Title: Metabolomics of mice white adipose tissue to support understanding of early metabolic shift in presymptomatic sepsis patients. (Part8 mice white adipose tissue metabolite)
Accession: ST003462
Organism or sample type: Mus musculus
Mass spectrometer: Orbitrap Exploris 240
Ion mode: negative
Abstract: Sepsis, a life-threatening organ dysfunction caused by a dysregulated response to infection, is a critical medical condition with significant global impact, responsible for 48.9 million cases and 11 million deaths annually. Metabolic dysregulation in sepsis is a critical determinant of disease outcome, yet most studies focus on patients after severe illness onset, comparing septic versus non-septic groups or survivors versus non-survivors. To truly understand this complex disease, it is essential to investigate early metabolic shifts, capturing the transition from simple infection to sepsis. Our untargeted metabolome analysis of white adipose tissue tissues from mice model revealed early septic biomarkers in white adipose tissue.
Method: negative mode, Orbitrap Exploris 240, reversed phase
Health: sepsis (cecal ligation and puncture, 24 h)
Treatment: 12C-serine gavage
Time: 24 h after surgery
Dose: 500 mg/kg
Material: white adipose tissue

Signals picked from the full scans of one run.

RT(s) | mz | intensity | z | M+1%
415 | 183.848 | 3.0e5 | - | -
415 | 149.887 | 2.2e5 | - | -
415 | 243.890 | 2.0e5 | - | -
416 | 100.934 | 5.6e5 | - | -
416 | 224.895 | 2.3e5 | - | -
420 | 100.934 | 4.5e5 | - | -
420 | 68.996 | 1.2e6 | - | -
421 | 173.082 | 2.9e5 | - | -
422 | 244.985 | 2.3e5 | - | -
422 | 203.886 | 1.6e5 | - | -
424 | 68.996 | 1.1e6 | - | -
424 | 234.924 | 1.9e5 | - | -
427 | 100.934 | 8.6e5 | - | -
427 | 211.918 | 6.5e5 | - | -
428 | 68.996 | 1.2e6 | - | -
428 | 182.897 | 1.7e5 | - | -
430 | 68.996 | 1.2e6 | - | -
430 | 100.934 | 7.3e5 | - | -
431 | 239.093 | 1.8e5 | - | -
434 | 298.943 | 1.1e7 | 1 | 4
434 | 138.020 | 1.0e6 | 1 | 6
434 | 211.098 | 2.6e5 | 1 | 12
435 | 185.082 | 1.7e5 | - | -
436 | 309.963 | 5.3e5 | 1 | 13
436 | 299.935 | 3.2e5 | - | -
437 | 187.098 | 4.0e6 | 1 | 9
437 | 223.028 | 1.0e6 | - | -
437 | 241.039 | 3.7e5 | - | -
437 | 339.956 | 3.3e5 | 1 | 17
437 | 224.027 | 1.5e5 | - | -
438 | 299.027 | 1.6e5 | - | -
440 | 171.103 | 9.1e5 | 1 | 10
440 | 348.051 | 1.5e5 | - | -
441 | 68.996 | 1.3e6 | - | -
441 | 100.934 | 5.3e5 | - | -
442 | 214.145 | 1.8e5 | - | -
443 | 412.207 | 1.4e6 | 1 | 19
443 | 361.209 | 9.1e5 | 1 | 16
443 | 344.219 | 7.0e5 | 1 | 15
443 | 334.190 | 4.3e5 | 1 | 15
443 | 298.214 | 4.1e5 | - | -
443 | 253.192 | 2.4e5 | - | -
444 | 236.096 | 2.2e5 | - | -
444 | 385.961 | 5.6e5 | 1 | 23
444 | 223.028 | 5.2e5 | - | -
444 | 375.933 | 2.2e5 | - | -
444 | 287.198 | 1.7e5 | - | -
446 | 100.934 | 1.3e6 | - | -
446 | 309.101 | 3.0e5 | - | -
450 | 165.979 | 1.6e5 | - | -
450 | 201.113 | 2.8e5 | - | -
452 | 231.103 | 2.2e5 | - | -
452 | 435.958 | 1.7e5 | - | -
453 | 68.996 | 1.4e6 | - | -
454 | 228.161 | 2.1e5 | - | -
456 | 250.976 | 3.1e5 | - | -
456 | 134.988 | 1.9e5 | - | -
456 | 100.934 | 1.3e6 | - | -
458 | 309.101 | 2.3e5 | - | -
462 | 215.129 | 2.4e5 | - | -
464 | 242.176 | 1.5e6 | 1 | 11
464 | 387.099 | 1.8e5 | - | -
464 | 413.975 | 1.7e6 | 1 | 27
464 | 297.047 | 5.0e5 | 1 | 22
464 | 403.945 | 4.5e5 | 1 | 28
465 | 68.996 | 1.5e6 | - | -
466 | 145.931 | 1.7e6 | - | -
466 | 135.902 | 1.7e6 | - | -
466 | 127.870 | 6.1e5 | - | -
466 | 329.233 | 1.6e5 | 1 | 22
467 | 459.981 | 3.3e5 | - | -
469 | 373.953 | 2.9e6 | 1 | 22
469 | 396.960 | 6.5e5 | 1 | 25
469 | 540.822 | 2.5e5 | - | -
469 | 355.029 | 1.8e5 | - | -
469 | 400.972 | 1.5e5 | - | -
470 | 383.982 | 7.0e6 | 1 | 23
470 | 381.987 | 4.3e5 | - | -
470 | 451.970 | 2.9e5 | 1 | 34
470 | 371.958 | 2.0e5 | - | -
470 | 363.925 | 1.8e5 | - | -
470 | 370.002 | 1.5e5 | - | -
470 | 427.989 | 1.5e5 | - | -
471 | 100.934 | 1.5e6 | - | -
472 | 394.889 | 4.7e5 | - | -
474 | 68.996 | 1.3e6 | - | -
475 | 488.238 | 3.7e5 | - | -
475 | 420.251 | 1.6e5 | - | -
475 | 145.931 | 1.8e6 | - | -
477 | 474.835 | 1.5e5 | - | -
477 | 326.903 | 4.2e5 | - | -
479 | 293.176 | 6.1e5 | 1 | 18
479 | 428.070 | 2.7e5 | - | -
479 | 438.098 | 2.0e5 | - | -
481 | 145.931 | 2.0e6 | - | -
481 | 207.139 | 9.4e5 | 1 | 12
481 | 239.129 | 3.0e5 | - | -
481 | 149.887 | 2.4e5 | - | -
482 | 331.249 | 2.9e5 | - | -
482 | 473.996 | 2.1e5 | 1 | 29
